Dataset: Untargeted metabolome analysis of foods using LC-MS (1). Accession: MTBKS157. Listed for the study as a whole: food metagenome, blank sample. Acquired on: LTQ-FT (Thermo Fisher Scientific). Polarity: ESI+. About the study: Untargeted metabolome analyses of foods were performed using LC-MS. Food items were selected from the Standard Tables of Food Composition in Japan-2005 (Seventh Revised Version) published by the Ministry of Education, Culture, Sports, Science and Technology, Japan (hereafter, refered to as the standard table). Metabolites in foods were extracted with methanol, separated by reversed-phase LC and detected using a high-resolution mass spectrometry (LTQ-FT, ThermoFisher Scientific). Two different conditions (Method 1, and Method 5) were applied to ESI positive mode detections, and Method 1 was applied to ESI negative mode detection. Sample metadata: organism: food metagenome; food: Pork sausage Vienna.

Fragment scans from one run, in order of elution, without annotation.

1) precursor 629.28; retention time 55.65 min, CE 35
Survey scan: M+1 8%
Strong (>15%): 316.2958 611.3024 315.3358 597.5668 314.2273 618.3378 583.4350 402.2826 494.4768. Weak (<15%): 393.0170 499.2729 361.1036 593.2559 569.3746 528.4185 578.0657 595.0475 501.1093 341.1283 607.9963 399.1108 579.6046.

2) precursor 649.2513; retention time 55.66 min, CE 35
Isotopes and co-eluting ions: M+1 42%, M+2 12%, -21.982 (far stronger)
Strong (>15%): 336.1951. Weak (<15%): 631.1865 581.5939 615.8696 624.3735 637.7549.

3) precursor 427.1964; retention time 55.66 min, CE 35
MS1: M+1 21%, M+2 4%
Strong (>15%): 409.4141 315.0043 410.4744 419.0525 411.4740 267.3269. Weak (<15%): 340.4158 356.1631 397.4579 380.2254 376.9460 385.0568 288.2379 372.2188 364.1168 286.9265 209.8616 414.1379 243.2210 251.2782 294.1194 317.2675.

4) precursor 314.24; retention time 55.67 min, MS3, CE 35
Strong (>15%): 177.0239. Weak (<15%): 144.9280 150.7340.

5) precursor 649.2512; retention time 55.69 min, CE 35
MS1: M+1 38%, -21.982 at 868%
Strong (>15%): 336.2219. Weak (<15%): 631.3020.

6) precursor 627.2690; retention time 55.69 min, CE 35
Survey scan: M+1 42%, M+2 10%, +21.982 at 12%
Strong (>15%): 316.2630 314.1711 611.4700 315.1510 612.4789 402.3405 432.2266 370.7383. Weak (<15%): 376.0023 429.1191 491.4966 583.2963 403.2761 594.3976 582.4586 460.3332 202.9608 378.0697 473.5202 398.2109 408.2420 432.9036.

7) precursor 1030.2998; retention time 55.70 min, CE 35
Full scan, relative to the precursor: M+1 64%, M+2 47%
Strong (>15%): 986.2550 892.5565 680.0123 625.8098 993.6360 1008.4811 992.1218 942.5359. Weak (<15%): 699.0611.

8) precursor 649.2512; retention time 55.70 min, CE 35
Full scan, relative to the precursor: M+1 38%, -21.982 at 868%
Strong (>15%): 336.0801 337.1775. Weak (<15%): 622.4176 563.0586 497.3462 631.5544 542.4429 509.8682 409.2579.

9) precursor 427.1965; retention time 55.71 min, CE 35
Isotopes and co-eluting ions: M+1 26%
Strong (>15%): 315.1886 410.3508 314.2102 406.0782 419.1192 411.4065. Weak (<15%): 400.2537 354.0978 420.3366 269.2155 398.3791 357.8280 287.3608 364.9263 351.2776 241.2217 416.8258 257.0561 412.8090 340.3649 283.1060 292.1489.

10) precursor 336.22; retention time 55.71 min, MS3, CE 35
Strong (>15%): 318.5212 304.2708. Weak (<15%): 201.6961.

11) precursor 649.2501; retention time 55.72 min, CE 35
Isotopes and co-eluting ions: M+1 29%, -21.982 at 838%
Strong (>15%): 336.2046. Weak (<15%): 631.2976.

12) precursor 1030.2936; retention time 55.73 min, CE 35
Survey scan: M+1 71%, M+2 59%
Strong (>15%): 1007.4104 717.2181 715.5665 411.8408 679.2010 405.2161. Weak (<15%): 663.0555.

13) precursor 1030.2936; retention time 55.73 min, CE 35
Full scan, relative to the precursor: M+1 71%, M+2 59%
Strong (>15%): 718.0319 1013.4806 716.8694 1014.5272 861.3092 668.6196 504.1874 930.8353 936.3958 718.9633. Weak (<15%): 996.5469 689.4773.

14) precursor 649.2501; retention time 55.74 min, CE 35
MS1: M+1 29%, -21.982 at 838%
Strong (>15%): 336.1508 337.1540. Weak (<15%): 632.1150 586.4062 555.9921 624.2588 627.8524 604.2598 478.2103 543.1948 622.3995 454.1653.

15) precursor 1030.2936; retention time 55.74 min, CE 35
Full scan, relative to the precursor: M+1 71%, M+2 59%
Strong (>15%): 719.4951 441.2735 800.6465 1014.3057 526.2255 759.1978 805.6949 314.1129. Weak (<15%): 996.1819.

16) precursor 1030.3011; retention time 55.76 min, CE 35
Strong (>15%): 717.1780 716.2090 615.7560 890.0181 516.9259. Weak (<15%): 1001.3904 681.6257.

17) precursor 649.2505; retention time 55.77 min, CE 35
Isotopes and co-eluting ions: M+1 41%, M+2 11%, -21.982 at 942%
Strong (>15%): 337.2517 336.2962 631.9343 634.7796. Weak (<15%): 528.7807 517.5698 591.0984 330.1464.

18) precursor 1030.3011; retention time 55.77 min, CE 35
Strong (>15%): 953.0779 977.5193 680.0770 718.9998 717.9453 545.5490 1013.0880 806.2201 647.8136 857.9242 280.8902 615.1923. Weak (<15%): 681.5308 773.8323.

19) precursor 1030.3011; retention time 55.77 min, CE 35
Strong (>15%): 719.2642 847.4221 497.3322 780.8360 411.9016 388.0307.

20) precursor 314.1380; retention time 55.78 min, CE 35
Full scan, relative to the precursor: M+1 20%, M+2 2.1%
Strong (>15%): 178.0105 177.0754 179.0338. Weak (<15%): 144.8906 146.0171 146.9669.

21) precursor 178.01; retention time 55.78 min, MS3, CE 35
Strong (>15%): 145.9857. Weak (<15%): 145.0703.

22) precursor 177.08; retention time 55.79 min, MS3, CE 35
Strong (>15%): 144.9319.

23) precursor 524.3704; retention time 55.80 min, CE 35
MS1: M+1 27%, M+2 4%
Strong (>15%): 506.4224. Weak (<15%): 184.0649.

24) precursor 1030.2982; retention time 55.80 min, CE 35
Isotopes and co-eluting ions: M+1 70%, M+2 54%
Strong (>15%): 682.1093 429.1496 717.9576 611.8578.

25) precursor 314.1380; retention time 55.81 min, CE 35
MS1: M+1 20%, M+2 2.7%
Strong (>15%): 177.9869 177.0232 179.0036. Weak (<15%): 144.9972 145.9231.

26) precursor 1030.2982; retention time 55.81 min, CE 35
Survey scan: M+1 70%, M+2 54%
Strong (>15%): 986.2725 869.6553 968.5745 864.8195 1014.6345 718.9851 788.3358 618.9885. Weak (<15%): 700.3304.

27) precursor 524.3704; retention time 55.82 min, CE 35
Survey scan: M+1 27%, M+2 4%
Strong (>15%): 507.4052 506.4359. Weak (<15%): 184.0404 489.1489 467.3970 184.9165.

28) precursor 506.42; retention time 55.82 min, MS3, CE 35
Strong (>15%): 447.3539. Weak (<15%): 311.5948 460.5298 163.0016.

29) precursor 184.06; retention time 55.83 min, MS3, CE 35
Strong (>15%): 85.9771 66.8056 124.9673 103.7256. Weak (<15%): 59.9524 165.8929.

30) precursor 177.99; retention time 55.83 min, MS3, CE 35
Strong (>15%): 145.9186 144.9380.

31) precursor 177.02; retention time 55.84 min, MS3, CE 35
Strong (>15%): 144.9244.

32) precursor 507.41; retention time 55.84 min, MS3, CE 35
Strong (>15%): 448.3196 447.3402. Weak (<15%): 312.1653 461.3018 489.1943.

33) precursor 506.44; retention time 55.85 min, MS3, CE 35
Strong (>15%): 447.3326 448.3377. Weak (<15%): 311.5795 132.9485 324.3409.

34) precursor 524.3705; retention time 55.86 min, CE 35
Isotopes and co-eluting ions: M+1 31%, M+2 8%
Strong (>15%): 506.4490. Weak (<15%): 184.1118.

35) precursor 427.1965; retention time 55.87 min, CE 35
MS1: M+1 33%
Strong (>15%): 315.0093 409.3845 410.2024 419.7769 269.1335 360.4261 285.1743 381.9070. Weak (<15%): 349.3671 333.1718 378.4321 339.2680 399.2961 397.1738 411.3084 398.1700 256.0235 316.3210 287.1154 322.8397 358.4326 364.8879.

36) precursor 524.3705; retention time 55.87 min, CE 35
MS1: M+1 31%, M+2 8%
Strong (>15%): 507.5353 506.3828. Weak (<15%): 184.9767 184.0694 392.2615 467.3404.

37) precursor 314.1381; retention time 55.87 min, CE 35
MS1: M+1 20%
Strong (>15%): 178.0184 178.9420 177.0594. Weak (<15%): 145.9632 144.9572 146.9176.

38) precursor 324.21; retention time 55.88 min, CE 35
Strong (>15%): 268.1392. Weak (<15%): 212.1677.

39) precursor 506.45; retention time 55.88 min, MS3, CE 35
Strong (>15%): 447.4170. Weak (<15%): 162.9829 310.9047.

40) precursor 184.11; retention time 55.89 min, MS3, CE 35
Strong (>15%): 85.9348 124.9719. Weak (<15%): 138.9525 104.9675.

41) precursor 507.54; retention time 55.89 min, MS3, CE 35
Strong (>15%): 448.3287. Weak (<15%): 311.6559 326.2321 461.4152 449.1894 479.2192.

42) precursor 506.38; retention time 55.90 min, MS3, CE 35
Strong (>15%): 447.2474 448.3518. Weak (<15%): 267.3283 311.5688 310.9384.

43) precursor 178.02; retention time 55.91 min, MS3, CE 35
Strong (>15%): 145.9338. Weak (<15%): 144.9424.

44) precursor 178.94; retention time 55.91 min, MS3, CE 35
Strong (>15%): 147.0235 144.9378 146.0157.

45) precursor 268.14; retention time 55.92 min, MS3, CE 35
Strong (>15%): 212.1243. Weak (<15%): 252.1249.

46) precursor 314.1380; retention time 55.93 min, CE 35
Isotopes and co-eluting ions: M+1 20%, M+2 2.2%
Strong (>15%): 176.9872. Weak (<15%): 144.9478.

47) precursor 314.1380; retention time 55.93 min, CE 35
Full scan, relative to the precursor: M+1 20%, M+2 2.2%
Strong (>15%): 177.0093 177.9671. Weak (<15%): 144.9428 146.0003.

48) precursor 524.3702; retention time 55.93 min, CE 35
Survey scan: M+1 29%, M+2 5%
Strong (>15%): 506.4885. Weak (<15%): 184.0085.

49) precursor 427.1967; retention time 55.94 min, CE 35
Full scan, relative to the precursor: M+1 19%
Strong (>15%): 314.2012 409.3048 408.2191. Weak (<15%): 249.1999 410.3909 271.3263 402.2098 339.1950 391.4207 294.9633 303.1097 284.1718 299.3160 308.0009 367.2296 287.1927 279.2706 353.1425 390.1858 332.7878 269.0938 341.3269.

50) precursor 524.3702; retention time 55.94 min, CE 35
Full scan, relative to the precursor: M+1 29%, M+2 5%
Strong (>15%): 506.4208 507.5422 184.0878. Weak (<15%): 185.1068.

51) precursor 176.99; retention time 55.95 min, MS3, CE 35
Strong (>15%): 144.9433.

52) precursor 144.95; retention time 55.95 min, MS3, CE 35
Strong (>15%): 116.9035. Weak (<15%): 100.9438.

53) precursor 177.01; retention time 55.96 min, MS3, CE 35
Strong (>15%): 144.9323.

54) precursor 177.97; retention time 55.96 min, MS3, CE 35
Strong (>15%): 146.0205 144.9745.

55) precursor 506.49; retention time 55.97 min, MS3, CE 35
Strong (>15%): 447.4296. Weak (<15%): 311.3313 163.0197.

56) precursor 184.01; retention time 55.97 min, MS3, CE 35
Strong (>15%): 86.0476 125.0363. Weak (<15%): 118.1544.

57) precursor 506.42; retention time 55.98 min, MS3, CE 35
Strong (>15%): 447.3159 448.3740. Weak (<15%): 323.6243 267.0073 183.5501.

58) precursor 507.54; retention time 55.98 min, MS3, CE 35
Strong (>15%): 448.3209. Weak (<15%): 447.2778 489.3714 448.9271 326.5642 163.0246 182.0504.

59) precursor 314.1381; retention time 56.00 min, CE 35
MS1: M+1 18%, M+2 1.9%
Strong (>15%): 176.9564. Weak (<15%): 145.0231.

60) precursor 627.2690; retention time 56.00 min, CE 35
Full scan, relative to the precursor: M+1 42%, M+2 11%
Strong (>15%): 314.2619. Weak (<15%): 608.3021.

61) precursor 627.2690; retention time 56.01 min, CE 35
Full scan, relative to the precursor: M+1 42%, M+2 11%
Strong (>15%): 402.2518 473.2255 610.2894 314.2530 315.1883 582.3547. Weak (<15%): 609.4728 491.3657 611.3181 360.2122 555.9323 466.3274 590.0709 208.9972 463.1477 511.3159.

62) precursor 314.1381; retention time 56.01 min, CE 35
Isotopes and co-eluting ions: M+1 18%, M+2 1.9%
Strong (>15%): 176.9868 177.9727. Weak (<15%): 144.9742 305.7186 146.0419.

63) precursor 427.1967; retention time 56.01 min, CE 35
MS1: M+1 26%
Strong (>15%): 314.2289 409.3553 390.1117. Weak (<15%): 408.4061 339.2273 391.3752 418.2696 335.3954 201.2231 333.1146 374.3743 315.1953 286.7556 253.9807 324.9015 276.2885 284.2336 412.4007 291.1599 223.1127.
